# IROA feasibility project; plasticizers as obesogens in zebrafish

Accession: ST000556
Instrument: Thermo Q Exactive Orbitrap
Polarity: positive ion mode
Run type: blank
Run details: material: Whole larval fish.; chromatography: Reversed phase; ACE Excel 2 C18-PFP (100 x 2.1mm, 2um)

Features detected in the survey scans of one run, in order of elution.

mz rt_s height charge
179.070 671 5.3e4 -
149.521 671 5.0e4 -
136.075 671 4.8e4 -
180.546 671 4.1e4 -
240.086 671 4.0e4 -
172.169 671 3.6e5 1
293.171 671 1.3e5 1
271.190 671 5.1e4 -
160.034 671 4.9e4 -
99.014 671 4.7e4 -
369.189 672 9.0e4 1
341.157 672 6.7e4 -
89.507 673 1.3e5 -
123.049 673 1.0e5 -
83.517 673 6.8e4 -
301.201 673 4.2e4 -
82.022 673 1.3e5 -
90.504 674 5.3e4 -
155.106 674 1.4e5 1
82.022 674 1.4e5 -
95.061 676 4.5e4 -
215.163 676 3.2e5 1
237.146 676 3.1e5 1
168.085 676 6.0e4 2
197.153 677 1.5e5 1
211.133 677 3.9e4 -
185.627 677 5.2e4 -
195.174 677 4.2e4 -
82.022 677 1.4e5 -
293.136 677 7.4e4 -
90.548 678 4.9e4 -
244.226 678 4.0e4 -
201.112 678 5.0e4 -
178.035 678 9.0e4 -
312.142 678 5.1e4 -
149.521 678 4.4e4 -
90.503 679 5.5e4 -
102.006 680 7.9e4 -
307.150 680 5.6e4 -
302.194 680 4.0e4 -
251.181 680 1.3e5 1
266.152 680 7.2e4 -
268.187 680 5.8e4 1
83.517 681 5.3e4 -
281.171 681 9.5e4 1
169.122 682 8.2e4 1
141.127 682 4.6e4 -
89.507 682 1.2e5 -
166.097 683 2.2e5 -
94.065 683 3.9e4 -
82.022 683 1.4e5 -
102.062 684 6.6e4 -
90.549 684 4.6e4 -
331.248 684 5.1e4 1
215.163 684 6.8e4 -
102.060 684 5.8e4 -
369.188 684 5.8e4 -
90.507 684 5.6e4 -
273.253 684 4.9e4 -
185.153 684 4.0e4 -
163.094 684 3.6e4 -
353.229 685 6.0e4 -
311.197 685 4.0e4 -
172.152 685 3.8e4 -
225.195 685 2.6e5 1
165.863 685 1.2e5 -
879.309 685 4.8e4 -
350.091 685 4.0e4 -
144.048 685 1.5e5 -
345.112 685 1.2e5 -
181.122 685 1.0e5 -
186.054 685 9.7e4 -
386.138 685 8.7e4 -
245.059 685 4.5e4 -
885.325 685 3.8e4 -
145.530 685 3.2e5 -
223.096 685 3.1e5 1
185.060 685 2.6e5 -
133.520 685 1.3e5 -
156.071 685 8.7e4 -
856.325 685 7.9e4 -
121.078 685 7.1e4 -
205.573 685 6.6e4 -
156.030 685 6.5e4 -
99.014 685 4.7e4 -
469.162 685 4.6e4 -
261.031 685 4.4e4 -
591.201 685 4.1e4 -
152.552 686 2.7e5 2
107.049 686 2.6e5 1
597.215 686 2.4e5 1
77.038 686 2.3e5 -
144.563 686 2.1e5 -
232.058 686 2.0e5 -
123.033 686 2.0e5 -
190.086 686 1.8e5 -
289.049 686 1.7e5 -
569.218 686 1.6e5 1
148.076 686 1.5e5 -
834.347 686 1.3e5 1
389.645 686 1.1e5 2
361.614 686 1.0e5 -
151.533 686 9.4e4 -
550.242 686 8.9e4 -
330.076 686 8.8e4 -
142.525 686 8.4e4 -
104.062 686 8.0e4 -
257.081 686 7.9e4 -
135.558 686 7.1e4 -
878.308 686 6.9e4 -
304.094 686 6.5e4 -
369.112 686 6.2e4 -
132.540 686 5.5e4 -
417.678 686 4.9e4 -
881.316 686 4.8e4 -
553.249 686 4.8e4 -
137.039 686 4.0e4 -
333.582 686 2.3e5 2
192.065 686 2.2e5 -
91.054 686 1.9e5 -
141.044 686 1.6e5 -
884.329 686 1.0e5 -
79.054 686 9.9e4 -
124.515 686 9.7e4 -
147.025 686 8.6e4 -
862.346 686 7.9e4 -
187.126 686 7.5e4 -
413.101 686 6.1e4 -
153.127 686 4.4e4 -
129.091 686 4.4e4 -
121.065 686 4.0e4 -
160.539 686 3.7e4 -
249.563 686 1.2e5 -
108.536 686 8.5e4 -
172.045 686 4.2e4 -
97.076 686 8.6e4 -
98.096 686 7.1e4 -
185.561 686 5.4e4 -
614.245 686 2.5e5 1
636.223 686 8.0e4 1
84.057 686 5.7e4 -
873.354 686 4.5e4 -
592.261 686 4.5e4 -
353.088 686 4.0e4 -
248.555 687 2.2e5 -
89.507 687 1.1e5 -
409.151 687 4.7e4 -
118.065 687 2.6e5 1
226.559 687 2.4e5 2
317.196 687 1.4e5 -
204.566 687 9.5e4 -
675.239 687 6.5e4 -
169.086 687 4.6e4 -
191.128 687 4.4e4 -
381.120 687 3.7e4 -
171.138 687 1.2e5 -
339.176 687 1.1e5 1
74.023 687 8.6e4 -
299.185 687 5.8e4 -
608.226 687 5.7e4 -
211.169 687 4.5e4 -
456.688 687 4.4e4 -
428.656 687 4.0e4 -
631.275 687 3.6e5 1
653.257 687 2.4e5 1
88.023 687 2.2e5 -
117.057 687 1.8e5 -
271.068 687 1.3e5 1
349.112 687 9.5e4 -
609.295 687 6.7e4 1
246.567 687 5.6e4 -
261.159 687 5.2e4 -
334.221 687 4.6e4 -
217.097 687 4.0e4 -
122.071 687 3.9e4 -
674.506 687 3.9e4 -
91.542 687 3.9e4 -
187.087 687 2.7e5 -
142.539 687 2.3e5 -
343.106 687 1.8e5 1
144.081 687 1.6e5 -
203.081 687 1.1e5 -
170.060 687 8.5e4 -
311.183 687 4.3e4 -
111.541 688 3.4e5 -
132.081 688 3.0e5 1
304.140 688 9.6e4 -
261.087 688 6.8e4 -
476.194 688 6.1e4 -
647.241 688 5.2e4 -
144.020 688 5.1e4 -
83.081 688 3.7e4 -
336.192 688 2.6e5 1
328.060 688 2.3e5 1
246.065 688 2.3e5 1
268.060 688 2.0e5 2
147.068 688 1.5e5 -
329.137 688 1.4e5 -
143.072 688 7.8e4 -
224.070 688 7.0e4 2
